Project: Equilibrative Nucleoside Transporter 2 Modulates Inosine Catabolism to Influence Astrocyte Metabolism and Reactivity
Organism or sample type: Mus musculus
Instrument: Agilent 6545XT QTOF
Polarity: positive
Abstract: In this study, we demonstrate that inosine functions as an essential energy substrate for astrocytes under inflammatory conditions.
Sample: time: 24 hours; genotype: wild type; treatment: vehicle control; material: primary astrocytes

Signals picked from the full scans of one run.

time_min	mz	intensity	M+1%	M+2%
4.20	244.900	4.0e2	-	-
4.21	276.191	8.7e2	-	-
4.22	55.054	3.5e2	-	-
4.23	100.075	4.6e2	-	-
4.23	128.126	4.1e2	-	-
4.23	429.238	2.9e2	-	-
4.24	598.045	3.5e2	-	-
4.25	614.017	3.6e2	-	-
4.26	560.089	1.1e3	-	-
4.27	110.096	6.5e2	-	-
4.27	276.000	5.2e2	-	-
4.28	291.974	8.0e2	-	-
4.28	195.003	5.1e2	-	-
4.28	153.138	3.0e2	-	-
4.28	556.216	6.3e2	-	-
4.28	186.196	2.6e2	-	-
4.30	322.106	4.6e2	-	-
4.30	222.112	3.3e2	-	-
4.30	81.070	2.7e2	-	-
4.31	165.054	3.7e2	-	-
4.32	298.813	1.0e3	-	-
4.32	103.955	3.6e2	-	-
4.32	438.722	3.0e2	-	-
4.33	314.786	5.9e2	-	-
4.33	138.066	3.5e2	-	-
4.33	436.724	6.2e2	-	-
4.33	143.154	2.8e2	-	-
4.33	135.044	2.5e2	-	-
4.34	405.208	9.7e2	-	-
4.34	121.064	2.6e2	-	-
4.35	588.188	9.5e2	-	-
4.36	172.181	6.3e2	-	-
4.36	422.748	2.4e2	-	-
4.38	370.752	4.6e2	-	-
4.39	476.716	3.2e2	-	-
4.41	381.078	1.0e3	-	-
4.41	354.778	8.4e2	-	-
4.43	113.115	6.0e2	-	-
4.46	520.991	8.1e2	-	-
4.47	219.025	1.2e3	-	-
4.47	348.067	1.2e3	-	-
4.47	392.057	8.7e2	-	-
4.47	294.057	7.2e2	-	-
4.47	430.012	7.0e2	-	-
4.47	536.965	6.4e2	-	-
4.47	290.134	4.9e2	-	-
4.47	308.090	4.8e2	-	-
4.47	501.007	4.1e2	-	-
4.47	429.239	4.0e2	-	-
4.47	467.062	3.9e2	-	-
4.47	227.186	3.3e2	-	-
4.47	558.947	2.6e2	-	-
4.48	95.086	4.0e2	-	-
4.48	459.038	6.7e2	-	-
4.49	262.128	1.2e3	-	-
4.49	258.181	1.0e3	-	-
4.49	345.129	2.7e2	-	-
4.50	200.094	3.9e2	-	-
4.51	215.138	3.8e2	-	-
4.51	463.316	3.3e2	-	-
4.51	91.054	2.8e2	-	-
4.52	124.087	7.1e2	-	-
4.52	113.023	4.3e2	-	-
4.52	484.890	3.8e2	-	-
4.53	430.962	8.1e2	-	-
4.53	446.935	6.8e2	-	-
4.53	468.917	6.5e2	-	-
4.53	229.979	6.4e2	-	-
4.53	414.987	5.7e2	-	-
4.53	207.997	5.6e2	-	-
4.53	263.925	4.7e2	-	-
4.53	247.952	4.2e2	-	-
4.53	55.054	3.3e2	-	-
4.53	241.129	8.2e2	-	-
4.53	95.060	6.4e2	-	-
4.53	452.943	5.2e2	-	-
4.53	57.034	3.6e2	-	-
4.53	93.044	3.3e2	-	-
4.54	572.195	5.5e2	-	-
4.55	112.099	9.7e2	-	-
4.55	167.107	3.4e2	-	-
4.55	79.054	3.1e2	-	-
4.55	227.186	2.6e2	-	-
4.57	125.071	3.4e2	-	-
4.58	298.812	5.6e2	-	-
4.58	162.899	4.9e2	-	-
4.58	282.839	4.7e2	-	-
4.58	338.805	4.2e2	-	-
4.58	420.749	3.8e2	-	-
4.58	354.778	3.7e2	-	-
4.58	143.154	3.0e2	-	-
4.58	81.913	5.5e2	-	-
4.59	85.084	1.1e3	-	-
4.60	130.159	3.0e2	-	-
4.62	347.084	9.0e2	-	-
4.62	88.039	5.2e2	-	-
4.62	440.886	5.1e2	-	-
4.62	193.981	4.1e2	-	-
4.62	233.937	3.7e2	-	-
4.62	90.935	3.6e2	-	-
